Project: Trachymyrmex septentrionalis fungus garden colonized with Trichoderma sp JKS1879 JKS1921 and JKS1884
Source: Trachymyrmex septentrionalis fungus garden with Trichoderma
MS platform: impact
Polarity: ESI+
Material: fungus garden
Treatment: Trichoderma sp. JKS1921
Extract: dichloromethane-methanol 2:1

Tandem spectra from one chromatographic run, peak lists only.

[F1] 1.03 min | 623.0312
{"msms": [[623.0322, 1000], [540.0057, 974], [477.9883, 324], [558.0173, 319], [393.9694, 209], [475.9941, 190], [455.9881, 178], [413.9769, 145], [415.9724, 140], [541.0090, 112]]}

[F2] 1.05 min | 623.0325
{"msms": [[623.0319, 1000], [540.0063, 978], [477.9888, 377], [558.0161, 341], [475.9924, 225], [455.9857, 203], [393.9706, 199], [415.9713, 138], [413.9761, 132], [541.0082, 115]]}

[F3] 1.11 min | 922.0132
{"msms": [[922.0167, 1000], [136.0642, 56], [447.0872, 45], [677.9833, 43], [330.1671, 39], [708.9477, 39], [362.1903, 38], [524.0615, 37], [652.1843, 35], [563.6059, 35]]}

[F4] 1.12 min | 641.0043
{"msms": [[602.0220, 1000], [603.0157, 200], [582.0044, 113], [562.0323, 109], [287.0181, 88], [622.0343, 88], [318.1778, 86], [179.0703, 77], [275.0938, 76], [319.0745, 72]]}

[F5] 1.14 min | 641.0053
{"msms": [[602.0230, 1000], [603.0260, 278], [301.0138, 130], [617.9797, 117], [622.0396, 112], [250.9874, 109], [349.1216, 109], [260.0925, 107], [562.0020, 106], [601.9251, 106]]}

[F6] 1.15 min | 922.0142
{"msms": [[922.0128, 1000], [677.9667, 80], [622.0375, 44], [809.9856, 43], [506.9110, 40], [285.0608, 39], [304.0798, 38], [714.1847, 38], [373.0187, 37]]}

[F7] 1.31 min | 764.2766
{"msms": [[764.2740, 1000], [705.9724, 126], [602.0239, 89], [140.0701, 74], [644.0034, 74], [695.9696, 70], [283.0007, 66], [739.9800, 66], [468.7994, 63], [141.1063, 59]]}

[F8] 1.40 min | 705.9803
{"msms": [[644.0103, 1000], [602.0199, 390], [705.9792, 291], [645.0064, 122], [622.0387, 71], [434.0729, 69], [685.9561, 67], [646.0422, 62], [165.0540, 58], [455.2267, 53]]}

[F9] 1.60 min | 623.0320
{"msms": [[623.0320, 1000], [540.0059, 966], [477.9888, 429], [558.0160, 344], [393.9699, 236], [475.9929, 220], [455.9864, 188], [415.9708, 160], [413.9763, 145], [541.0061, 113]]}

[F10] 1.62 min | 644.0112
{"msms": [[644.0084, 1000], [602.0228, 278], [321.0983, 105], [372.0679, 80], [210.0847, 76], [603.0169, 74], [585.2283, 73], [128.0592, 64], [451.1417, 64], [448.8423, 63]]}

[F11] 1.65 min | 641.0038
{"msms": [[602.0291, 1000], [603.0194, 186], [641.0071, 119], [517.9901, 80], [539.9922, 79], [604.0293, 75], [482.5086, 56], [273.1238, 55], [264.9232, 53], [331.2201, 53]]}

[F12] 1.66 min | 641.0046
{"msms": [[602.0196, 1000], [582.0170, 186], [603.0290, 122], [541.0009, 90], [517.9986, 88], [581.0644, 82], [540.0078, 76], [604.0296, 72], [428.5126, 71], [404.9812, 69]]}

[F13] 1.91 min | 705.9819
{"msms": [[644.0128, 1000], [602.0203, 466], [705.9784, 295], [685.9507, 118], [582.0093, 113], [645.0167, 110], [685.9988, 90], [603.0419, 89], [536.9616, 76], [583.0040, 75]]}

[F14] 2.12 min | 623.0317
{"msms": [[540.0055, 1000], [623.0319, 920], [558.0170, 376], [477.9896, 370], [393.9697, 251], [475.9928, 223], [455.9865, 218], [413.9765, 157], [415.9717, 150], [331.9538, 127]]}

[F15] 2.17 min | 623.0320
{"msms": [[540.0055, 1000], [623.0316, 956], [477.9888, 432], [558.0159, 379], [393.9689, 242], [455.9865, 225], [475.9918, 217], [413.9762, 156], [331.9532, 140], [415.9717, 136]]}

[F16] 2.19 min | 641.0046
{"msms": [[602.0291, 1000], [603.0202, 371], [622.0317, 176], [641.0024, 142], [582.0120, 136], [559.0974, 117], [539.0137, 114], [540.9787, 106], [296.0560, 97], [476.0089, 94]]}

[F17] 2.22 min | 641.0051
{"msms": [[602.0212, 1000], [603.0161, 180], [641.0068, 164], [582.0181, 141], [455.9806, 110], [538.0255, 109], [518.0181, 76], [480.0388, 72], [520.0394, 72], [345.1533, 71]]}

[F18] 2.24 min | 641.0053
{"msms": [[602.0209, 1000], [603.0316, 221], [641.0001, 177], [582.0088, 130], [519.9902, 98], [538.0157, 75], [401.1046, 73], [567.1350, 71], [442.0469, 64], [455.9877, 61]]}

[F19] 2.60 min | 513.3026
{"msms": [[242.1492, 1000], [185.1302, 542], [214.1223, 500], [313.1850, 492], [285.1918, 325], [157.1362, 296], [211.1403, 193], [243.1565, 174], [398.2417, 144], [299.1691, 113]]}

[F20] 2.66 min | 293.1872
{"msms": [[202.1086, 1000], [102.0981, 186], [136.0746, 135], [123.1214, 131], [143.1237, 131], [228.1260, 129], [145.0529, 123], [101.0319, 119], [158.1354, 108], [156.0833, 105]]}

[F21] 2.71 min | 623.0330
{"msms": [[540.0059, 1000], [623.0317, 955], [477.9887, 396], [558.0166, 342], [393.9706, 212], [475.9932, 211], [455.9879, 196], [413.9767, 141], [415.9716, 137], [541.0095, 118]]}

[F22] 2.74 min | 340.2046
{"msms": [[113.0641, 1000], [195.1145, 244], [194.1323, 224], [210.1606, 189], [199.1817, 181], [182.1209, 179], [116.0749, 172], [209.1292, 129], [227.1445, 112], [323.2098, 110]]}

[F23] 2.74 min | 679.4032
{"msms": [[679.4023, 1000], [113.0646, 392], [227.1379, 285], [182.1211, 271], [549.3356, 246], [341.2165, 231], [550.3259, 229], [339.1861, 191], [324.1898, 178], [209.1294, 173]]}

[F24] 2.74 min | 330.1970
{"msms": [[237.1346, 1000], [261.1356, 760], [279.1446, 722], [166.0646, 578], [213.1265, 454], [116.0744, 375], [233.1420, 339], [110.0763, 316], [186.1141, 307], [238.1346, 241]]}

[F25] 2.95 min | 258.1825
{"msms": [[197.1296, 1000], [199.1458, 667], [215.1403, 589], [171.1530, 443], [143.1212, 380], [214.1585, 283], [104.1127, 241], [114.0955, 229], [171.1164, 212], [198.1323, 208]]}

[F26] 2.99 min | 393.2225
{"msms": [[114.0961, 1000], [216.1245, 410], [174.1147, 239], [218.0441, 235], [273.1796, 217], [198.1168, 165], [132.1064, 152], [199.1462, 149], [215.1411, 123], [235.1368, 109]]}

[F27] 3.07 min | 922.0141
{"msms": [[922.0154, 1000], [644.0126, 108], [475.1807, 67], [551.1528, 55], [602.6776, 54], [513.5853, 52], [409.0987, 50], [305.1314, 49], [335.1028, 49], [116.0792, 48]]}

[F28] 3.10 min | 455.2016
{"msms": [[178.0886, 1000], [296.1118, 803], [132.0844, 658], [278.1036, 142], [179.0913, 115], [120.0846, 104], [297.1169, 101], [133.0880, 90], [119.0393, 54], [105.0759, 48]]}

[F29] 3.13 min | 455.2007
{"msms": [[178.0885, 1000], [296.1107, 436], [132.0841, 409], [297.1180, 172], [200.1438, 134], [201.1265, 131], [179.0943, 118], [256.1279, 102], [133.0894, 83], [278.1030, 80]]}

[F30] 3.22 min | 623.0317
{"msms": [[540.0062, 1000], [623.0334, 964], [477.9891, 349], [558.0173, 328], [475.9936, 223], [393.9697, 203], [455.9853, 185], [413.9768, 128], [415.9723, 126], [541.0075, 107]]}

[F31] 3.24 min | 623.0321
{"msms": [[540.0057, 1000], [623.0319, 964], [477.9874, 430], [558.0160, 348], [393.9698, 260], [475.9908, 232], [455.9858, 219], [413.9770, 144], [415.9731, 133], [331.9537, 119]]}

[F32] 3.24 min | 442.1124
{"msms": [[395.0763, 1000], [377.0629, 580], [369.0602, 544], [351.0524, 307], [396.0796, 250], [326.1307, 236], [268.0966, 167], [370.0594, 133], [378.0673, 130], [327.1359, 110]]}

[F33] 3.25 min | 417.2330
{"msms": [[197.0941, 1000], [240.1332, 241], [131.0831, 237], [128.0742, 217], [215.1044, 215], [203.1434, 176], [132.1035, 153], [100.0790, 124], [198.0926, 108], [187.1107, 83]]}

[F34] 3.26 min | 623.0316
{"msms": [[540.0056, 1000], [623.0321, 909], [477.9893, 378], [558.0171, 347], [475.9933, 228], [393.9706, 219], [455.9850, 199], [413.9754, 136], [415.9741, 129], [541.0089, 121]]}

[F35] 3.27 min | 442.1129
{"msms": [[268.0972, 1000], [395.0759, 589], [369.0648, 475], [269.0986, 274], [396.0872, 148], [378.0598, 144], [351.0469, 130], [440.2150, 120], [395.0292, 118], [356.1497, 105]]}

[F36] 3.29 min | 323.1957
{"msms": [[114.1325, 1000], [128.1473, 503], [120.0856, 419], [174.0944, 284], [220.0939, 177], [158.1214, 124], [146.0588, 117], [115.1377, 100], [144.0696, 84], [148.0509, 79]]}

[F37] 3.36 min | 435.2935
{"msms": [[435.2924, 1000], [161.1016, 156], [187.1152, 125], [143.0482, 104], [272.1325, 89], [187.0832, 75], [162.0268, 74], [162.0742, 67], [159.0789, 63], [177.0292, 63]]}

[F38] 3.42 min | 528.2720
{"msms": [[185.0994, 1000], [184.0906, 524], [484.2849, 386], [186.1059, 374], [127.0362, 243], [485.2915, 99], [187.1145, 52], [229.0868, 50], [277.1771, 48], [528.2708, 45]]}

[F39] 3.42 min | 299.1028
{"msms": [[182.0854, 1000], [183.0924, 450], [218.0855, 370], [210.0795, 319], [208.1009, 236], [211.0873, 226], [219.0951, 200], [207.0910, 197], [263.0811, 189], [181.0775, 184]]}

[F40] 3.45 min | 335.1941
{"msms": [[335.1921, 1000], [177.0575, 144], [277.1753, 99], [202.1065, 82], [278.1819, 78], [157.0718, 73], [110.0405, 71], [159.1011, 68], [269.0836, 66], [188.0784, 64]]}

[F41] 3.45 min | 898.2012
{"msms": [[277.1775, 1000], [278.1799, 233], [644.0082, 141]]}

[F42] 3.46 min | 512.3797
{"msms": [[201.1610, 1000], [215.1735, 320], [227.1756, 151], [185.1303, 94], [213.1605, 88], [187.1447, 82], [249.1519, 77], [199.1834, 75], [214.1686, 71], [138.0734, 65]]}

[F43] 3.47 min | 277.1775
{"msms": [[277.1784, 1000], [178.0519, 366], [234.1094, 183], [166.0524, 122], [244.0806, 95], [105.0746, 84], [116.0677, 81], [99.9962, 80], [242.0347, 78], [154.0396, 76]]}

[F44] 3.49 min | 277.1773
{"msms": [[277.1777, 1000], [178.0514, 591], [166.0526, 170], [234.1114, 107], [257.0771, 104], [102.9787, 90], [217.0565, 80], [116.0014, 79], [121.0709, 78], [166.0314, 77]]}

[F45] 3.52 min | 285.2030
{"msms": [[285.2055, 1000], [216.1013, 166], [110.0770, 92], [177.0538, 83], [237.0699, 74], [198.0547, 69], [206.0648, 66], [116.0382, 58], [184.1308, 55], [177.1319, 52]]}

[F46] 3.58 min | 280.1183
{"msms": [[178.0516, 1000], [192.0680, 477], [234.1161, 245], [179.0533, 102], [193.0694, 52], [123.0477, 41]]}

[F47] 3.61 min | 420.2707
{"msms": [[296.1977, 1000], [211.1445, 921], [381.2511, 257], [143.0819, 245], [183.1476, 236], [200.1396, 141], [269.1521, 134], [215.1355, 117], [361.1643, 115], [173.1357, 103]]}

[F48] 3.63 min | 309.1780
{"msms": [[196.0953, 1000], [243.0664, 163], [197.1002, 160], [292.0784, 156], [271.0657, 98], [202.1107, 90], [187.1139, 67], [207.0666, 62], [143.0861, 59], [233.0852, 59]]}

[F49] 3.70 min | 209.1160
{"msms": [[120.0491, 1000], [178.0362, 492], [146.0634, 173], [137.0082, 140], [179.0387, 133], [182.0861, 77], [192.0462, 72], [130.0420, 69], [163.0887, 69], [119.0882, 65]]}

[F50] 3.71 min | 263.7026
{"msms": [[215.1767, 1000], [199.1821, 953], [227.1761, 362], [118.1275, 327], [200.1855, 186], [128.1108, 186], [197.1681, 138], [216.1801, 133], [171.1544, 107], [156.1066, 84]]}

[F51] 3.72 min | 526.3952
{"msms": [[215.1763, 1000], [199.1820, 214], [227.1759, 152], [216.1802, 121], [118.1271, 114]]}

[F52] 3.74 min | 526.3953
{"msms": [[215.1770, 1000], [199.1823, 235], [227.1751, 177], [118.1267, 134], [216.1803, 85], [197.1656, 46]]}

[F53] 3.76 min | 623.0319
{"msms": [[540.0059, 1000], [623.0327, 901], [477.9887, 345], [558.0165, 314], [475.9928, 251], [393.9691, 236], [455.9861, 188], [413.9763, 126], [331.9533, 119], [541.0074, 118]]}

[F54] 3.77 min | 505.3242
{"msms": [[211.1459, 1000], [296.1966, 958], [242.1499, 795], [313.1859, 653], [185.1308, 447], [381.2503, 388], [157.1380, 371], [183.1499, 319], [214.1212, 318], [214.1571, 271]]}

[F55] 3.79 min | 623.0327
{"msms": [[623.0326, 1000], [540.0060, 985], [477.9902, 378], [558.0176, 333], [475.9933, 208], [393.9698, 208], [455.9875, 196], [413.9757, 146], [415.9722, 133], [541.0117, 114]]}

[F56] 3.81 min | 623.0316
{"msms": [[623.0323, 1000], [540.0060, 898], [477.9885, 346], [558.0178, 308], [475.9940, 216], [393.9699, 191], [455.9866, 188], [415.9711, 143], [413.9755, 125], [331.9531, 118]]}

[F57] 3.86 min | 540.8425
{"msms": [[296.1964, 1000], [384.2224, 596], [185.1006, 500], [211.1445, 494], [381.2485, 400], [285.1584, 371], [313.1904, 330], [297.2027, 257], [183.1533, 220], [282.1798, 216]]}

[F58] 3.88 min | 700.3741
{"msms": [[422.2105, 1000], [275.1752, 622], [100.1179, 405], [535.2943, 279], [423.2144, 251], [247.1812, 227], [358.2115, 188], [295.1102, 161], [214.0875, 157], [261.1265, 150]]}

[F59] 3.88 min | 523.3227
{"msms": [[242.1498, 1000], [327.2025, 925], [185.1294, 294], [296.1935, 226], [299.2095, 199], [228.1324, 198], [328.2015, 144], [157.1376, 125], [412.2541, 112], [313.1816, 85]]}

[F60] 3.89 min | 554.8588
{"msms": [[296.1970, 1000], [412.2544, 654], [211.1443, 549], [497.3058, 325], [381.2491, 324], [199.1446, 298], [313.1873, 271], [214.1183, 245], [171.1518, 239], [509.3171, 229]]}

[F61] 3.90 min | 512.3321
{"msms": [[242.1507, 1000], [296.1973, 999], [327.2026, 866], [211.1451, 691], [381.2503, 391], [185.1317, 389], [299.2087, 302], [183.1511, 269], [313.1864, 196], [328.2035, 181]]}

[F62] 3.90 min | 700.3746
{"msms": [[422.2093, 1000], [275.1756, 691], [100.1179, 506], [423.2102, 297], [535.2926, 278], [358.2121, 255], [247.1793, 229], [408.1998, 192], [214.0873, 191], [295.1083, 159]]}

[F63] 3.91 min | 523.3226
{"msms": [[185.1000, 1000], [230.0963, 781], [186.1078, 663], [403.2409, 265], [327.1989, 264], [480.3219, 260], [242.1500, 223], [127.0366, 172], [299.2105, 148], [231.0972, 124]]}

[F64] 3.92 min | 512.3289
{"msms": [[296.1957, 1000], [242.1500, 835], [327.2006, 821], [228.1358, 606], [211.1443, 576], [183.1513, 394], [313.1843, 348], [157.1352, 301], [381.2466, 272], [299.2084, 263]]}

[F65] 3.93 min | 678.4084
{"msms": [[275.1750, 1000], [388.2591, 579], [501.3434, 474], [247.1809, 391], [100.1162, 205], [210.1490, 141], [357.2176, 122], [389.2601, 122], [276.1788, 115], [502.3552, 90]]}

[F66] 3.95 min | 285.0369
{"msms": [[268.1693, 1000], [184.0765, 416], [172.0777, 187], [269.1737, 174], [185.0840, 152], [270.1842, 142], [197.0868, 115], [159.0694, 110], [198.0924, 102], [160.0838, 83]]}

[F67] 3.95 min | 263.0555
{"msms": [[161.0632, 1000], [245.0451, 601], [189.0569, 267], [246.0483, 145], [190.0620, 55], [217.0506, 52], [162.0606, 50]]}

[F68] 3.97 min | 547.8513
{"msms": [[296.1963, 1000], [313.1867, 959], [398.2397, 695], [211.1446, 508], [381.2493, 410], [299.1748, 224], [297.2001, 219], [228.1368, 211], [183.1500, 194], [314.1896, 172]]}

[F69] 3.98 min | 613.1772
{"msms": [[136.0429, 1000], [186.0561, 717], [120.0487, 574], [182.0475, 538], [296.1966, 513], [164.0379, 444], [211.1454, 407], [204.0661, 401], [313.1864, 357], [130.0536, 347]]}

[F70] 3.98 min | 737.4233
{"msms": [[501.3392, 1000], [275.1741, 958], [388.2610, 951], [100.1171, 351], [276.1776, 245], [247.1775, 214], [502.3500, 193], [389.2618, 186], [210.1485, 176], [227.1774, 137]]}

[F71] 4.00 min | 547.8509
{"msms": [[313.1856, 1000], [296.1958, 787], [398.2380, 712], [211.1452, 556], [381.2484, 509], [214.1185, 249], [143.1215, 195], [215.1383, 177], [256.1615, 168], [483.2967, 166]]}

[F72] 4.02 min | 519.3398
{"msms": [[242.1512, 1000], [296.1966, 975], [211.1453, 911], [327.2009, 677], [381.2480, 576], [185.1018, 488], [157.1375, 487], [341.2214, 438], [342.2154, 280], [183.1466, 255]]}

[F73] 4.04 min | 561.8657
{"msms": [[296.1963, 1000], [341.2175, 770], [426.2692, 702], [211.1450, 446], [381.2486, 392], [327.2013, 306], [171.1524, 203], [199.1442, 181], [342.2191, 169], [297.1987, 167]]}

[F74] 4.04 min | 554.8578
{"msms": [[296.1976, 1000], [327.2025, 877], [412.2518, 659], [211.1446, 465], [381.2479, 404], [413.2602, 259], [157.1355, 238], [183.1508, 237], [328.2046, 224], [185.1332, 218]]}

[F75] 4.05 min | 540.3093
{"msms": [[185.0997, 1000], [186.1060, 336], [230.0965, 133], [245.0817, 68], [229.0876, 52], [126.0287, 52], [127.0367, 50], [236.1237, 43]]}

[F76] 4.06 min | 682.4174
{"msms": [[275.1752, 1000], [388.2582, 667], [501.3426, 577], [247.1808, 474], [100.1175, 430], [502.3456, 185], [276.1778, 174], [389.2614, 137], [357.2179, 93], [295.1644, 73]]}

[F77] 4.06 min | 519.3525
{"msms": [[100.1177, 1000], [275.1763, 710], [247.1811, 684], [388.2574, 184], [132.1055, 166], [276.1775, 151], [245.1860, 136], [248.1861, 112], [120.0853, 97], [233.1646, 91]]}

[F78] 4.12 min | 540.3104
{"msms": [[185.0999, 1000], [186.1057, 238], [230.0970, 147], [127.0365, 92], [229.0896, 57]]}

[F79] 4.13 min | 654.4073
{"msms": [[285.1562, 1000], [296.1971, 899], [381.2496, 592], [384.2240, 579], [612.4061, 500], [200.1033, 442], [469.2747, 419], [611.3538, 237], [211.1452, 217], [509.3078, 211]]}

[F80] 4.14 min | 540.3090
{"msms": [[185.0999, 1000], [186.1063, 310], [230.0966, 197], [187.1066, 53], [126.0283, 50], [236.1229, 46], [229.0869, 42]]}

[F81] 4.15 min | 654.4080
{"msms": [[299.1714, 1000], [296.1967, 636], [398.2368, 620], [200.1040, 525], [381.2475, 443], [612.4088, 362], [483.2902, 291], [285.1535, 291], [509.3073, 278], [384.2259, 232]]}

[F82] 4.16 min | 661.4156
{"msms": [[313.1859, 1000], [412.2535, 705], [296.1970, 692], [381.2504, 515], [299.1705, 498], [398.2372, 481], [612.4097, 340], [497.3057, 333], [214.1198, 311], [228.1341, 293]]}

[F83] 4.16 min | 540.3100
{"msms": [[185.1000, 1000], [186.1051, 270], [230.0966, 191], [127.0350, 87], [229.0901, 60], [126.0294, 48], [403.2432, 48], [236.1185, 47], [231.0978, 43]]}

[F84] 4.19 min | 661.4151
{"msms": [[299.1706, 1000], [398.2397, 700], [381.2490, 679], [296.1963, 651], [612.4067, 616], [313.1873, 508], [483.2949, 361], [382.2504, 315], [509.3065, 295], [215.1397, 268]]}

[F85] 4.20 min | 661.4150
{"msms": [[299.1710, 1000], [296.1962, 860], [398.2383, 838], [612.4064, 707], [381.2482, 669], [200.1040, 538], [483.2910, 499], [509.3080, 280], [215.1419, 261], [625.3684, 261]]}

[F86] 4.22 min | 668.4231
{"msms": [[296.1968, 1000], [228.1350, 795], [313.1874, 769], [381.2480, 764], [327.2020, 696], [412.2548, 612], [612.4070, 484], [426.2697, 437], [497.3064, 395], [214.1194, 392]]}

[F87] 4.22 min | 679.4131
{"msms": [[228.1357, 1000], [412.2513, 982], [327.2002, 956], [313.1865, 813], [275.1746, 796], [634.3946, 683], [517.3370, 512], [426.2700, 469], [501.3463, 413], [413.2526, 386]]}

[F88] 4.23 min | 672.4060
{"msms": [[228.1349, 1000], [296.1934, 852], [313.1884, 759], [327.2013, 682], [381.2495, 623], [299.1698, 578], [232.1662, 511], [200.1044, 455], [634.3914, 447], [215.1414, 444]]}

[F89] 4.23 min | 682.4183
{"msms": [[100.1183, 1000], [275.1747, 983], [228.1357, 743], [313.1861, 613], [327.2016, 584], [247.1835, 442], [404.2490, 436], [634.3886, 436], [263.1761, 400], [501.3477, 367]]}

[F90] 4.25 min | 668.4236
{"msms": [[296.1973, 1000], [228.1348, 913], [327.2023, 740], [381.2495, 703], [313.1861, 701], [412.2557, 632], [612.4095, 610], [497.3097, 436], [509.3088, 352], [426.2720, 322]]}

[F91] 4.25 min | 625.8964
{"msms": [[623.0321, 1000], [622.0308, 308], [624.0337, 211], [296.1966, 54], [541.0073, 52], [313.1846, 43]]}

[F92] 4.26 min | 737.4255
{"msms": [[275.1755, 1000], [501.3434, 838], [388.2581, 693], [247.1804, 519], [100.1185, 369], [502.3463, 265], [389.2619, 239], [276.1803, 189], [374.2434, 128], [357.2138, 118]]}

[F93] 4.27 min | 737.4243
{"msms": [[275.1752, 1000], [501.3426, 671], [388.2602, 558], [247.1801, 358], [100.1179, 291], [502.3446, 157], [357.2224, 124], [276.1765, 114], [350.1644, 90], [389.2610, 88]]}

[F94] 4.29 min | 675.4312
{"msms": [[327.2033, 1000], [296.1980, 700], [228.1349, 657], [381.2502, 581], [426.2695, 530], [511.3253, 500], [612.4056, 411], [412.2544, 265], [509.3033, 240], [613.4073, 225]]}

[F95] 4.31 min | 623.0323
{"msms": [[540.0059, 1000], [623.0314, 885], [477.9896, 351], [558.0167, 302], [475.9932, 218], [393.9698, 217], [455.9872, 183], [413.9765, 141], [415.9709, 124], [541.0093, 113]]}

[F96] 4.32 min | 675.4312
{"msms": [[296.1957, 1000], [313.1859, 926], [327.2033, 818], [412.2537, 775], [426.2711, 763], [381.2527, 709], [228.1353, 605], [511.3233, 514], [497.3069, 375], [211.1456, 351]]}

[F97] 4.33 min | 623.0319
{"msms": [[540.0058, 1000], [623.0317, 920], [477.9885, 366], [558.0160, 314], [475.9918, 270], [393.9690, 201], [455.9859, 188], [415.9724, 132], [413.9768, 124], [331.9529, 123]]}

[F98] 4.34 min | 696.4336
{"msms": [[114.1324, 1000], [418.2698, 653], [531.3536, 484], [305.1862, 385], [284.1967, 204], [419.2738, 170], [277.1909, 159], [532.3546, 132], [115.1368, 97], [397.2782, 80]]}

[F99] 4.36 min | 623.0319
{"msms": [[623.0317, 1000], [540.0064, 957], [477.9879, 362], [558.0160, 297], [475.9942, 204], [393.9687, 183], [455.9872, 176], [413.9741, 145], [415.9729, 127], [541.0096, 105]]}

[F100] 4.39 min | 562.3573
{"msms": [[562.3567, 1000], [320.1939, 164], [262.1535, 45], [235.1389, 27], [348.1890, 25], [322.2068, 21], [321.1965, 21], [237.1582, 20], [544.3478, 14], [263.1544, 11]]}

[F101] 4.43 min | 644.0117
{"msms": [[114.1323, 1000], [368.2887, 518], [481.3724, 350], [255.2073, 277], [402.2743, 224], [227.2123, 214], [515.3613, 148], [289.1909, 112], [369.2923, 101], [482.3781, 63]]}

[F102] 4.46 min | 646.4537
{"msms": [[114.1320, 1000], [402.2739, 398], [368.2908, 339], [255.2071, 230], [289.1913, 218], [481.3740, 216], [515.3574, 199], [227.2122, 115], [403.2743, 106], [115.1345, 85]]}

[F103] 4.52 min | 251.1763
{"msms": [[149.0619, 1000], [205.1240, 585], [100.1172, 500], [206.1271, 195], [121.0321, 109], [150.0637, 107], [160.0827, 98], [120.0853, 93], [233.1171, 90], [177.1002, 68]]}

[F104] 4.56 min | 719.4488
{"msms": [[114.1329, 1000], [402.2747, 971], [515.3577, 747], [289.1909, 704], [261.1967, 257], [403.2775, 195], [516.3596, 147], [227.1756, 124], [115.1361, 91], [290.1940, 88]]}

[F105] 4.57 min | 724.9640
{"msms": [[426.2721, 1000], [327.2025, 897], [612.4061, 810], [381.2468, 622], [296.1937, 617], [610.3893, 511], [412.2507, 486], [215.1411, 362], [608.3756, 356], [328.2044, 305]]}

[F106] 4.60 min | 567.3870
{"msms": [[215.1765, 1000], [214.1193, 623], [313.1869, 522], [426.2704, 387], [324.2279, 277], [211.1453, 231], [511.3222, 226], [409.2799, 167], [216.1793, 123], [327.2031, 104]]}

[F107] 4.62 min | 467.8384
{"msms": [[211.1452, 1000], [215.1761, 922], [324.2271, 712], [199.1817, 417], [183.1512, 360], [227.1750, 318], [409.2808, 187], [325.2308, 154], [312.2265, 107], [212.1480, 106]]}

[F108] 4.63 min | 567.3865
{"msms": [[215.1760, 1000], [214.1197, 650], [313.1853, 646], [426.2711, 334], [324.2270, 324], [211.1456, 277], [511.3210, 186], [184.0746, 172], [409.2818, 163], [216.1801, 131]]}

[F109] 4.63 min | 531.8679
{"msms": [[215.1761, 1000], [242.1500, 380], [214.1535, 236], [355.2348, 229], [211.1445, 190], [324.2263, 134], [184.0763, 121], [440.2870, 116], [422.2717, 102], [118.1281, 101]]}

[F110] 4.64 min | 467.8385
{"msms": [[211.1442, 1000], [215.1757, 781], [324.2284, 654], [199.1823, 350], [183.1514, 342], [227.1756, 282], [409.2829, 205], [216.1789, 144], [325.2270, 124], [312.2353, 97]]}

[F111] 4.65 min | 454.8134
{"msms": [[211.1454, 1000], [324.2280, 650], [215.1766, 610], [173.1306, 427], [183.1520, 379], [201.1253, 212], [325.2307, 207], [409.2787, 162], [212.1498, 134], [286.1769, 93]]}

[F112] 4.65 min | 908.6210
{"msms": [[409.2786, 1000], [694.4501, 827], [609.4100, 690], [324.2271, 466], [695.4615, 255], [610.4025, 227], [286.1748, 204], [211.1423, 200], [410.2782, 188], [496.3155, 160]]}

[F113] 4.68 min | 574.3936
{"msms": [[215.1766, 1000], [214.1193, 495], [440.2866, 399], [327.2032, 392], [324.2280, 250], [525.3379, 246], [211.1461, 202], [409.2790, 124], [216.1802, 114], [441.2887, 78]]}

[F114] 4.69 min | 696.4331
{"msms": [[114.1322, 1000], [428.2540, 992], [158.1202, 688], [128.1473, 454], [696.4335, 313], [429.2572, 270], [416.2911, 235], [305.1854, 230], [529.3732, 182], [289.1918, 174]]}

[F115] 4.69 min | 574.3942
{"msms": [[215.1762, 1000], [327.2018, 578], [214.1198, 577], [440.2852, 438], [324.2278, 297], [525.3378, 269], [211.1457, 183], [409.2795, 169], [216.1799, 125], [328.2052, 109]]}

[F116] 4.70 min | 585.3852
{"msms": [[214.1204, 1000], [327.2028, 791], [215.1765, 733], [440.2858, 409], [525.3388, 174], [215.1218, 154], [328.2056, 143], [237.1566, 129], [441.2910, 107], [216.1806, 89]]}

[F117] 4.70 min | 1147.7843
{"msms": [[525.3380, 1000], [526.3401, 302], [440.2856, 283], [933.6134, 197], [409.2802, 159], [214.1193, 100], [934.6192, 99], [441.2873, 91], [327.2020, 86], [527.3467, 49]]}

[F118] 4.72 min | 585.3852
{"msms": [[214.1203, 1000], [215.1764, 688], [327.2019, 665], [440.2840, 271], [328.2030, 178], [525.3361, 142], [276.0998, 129], [215.1218, 108], [197.0936, 93], [237.1568, 80]]}
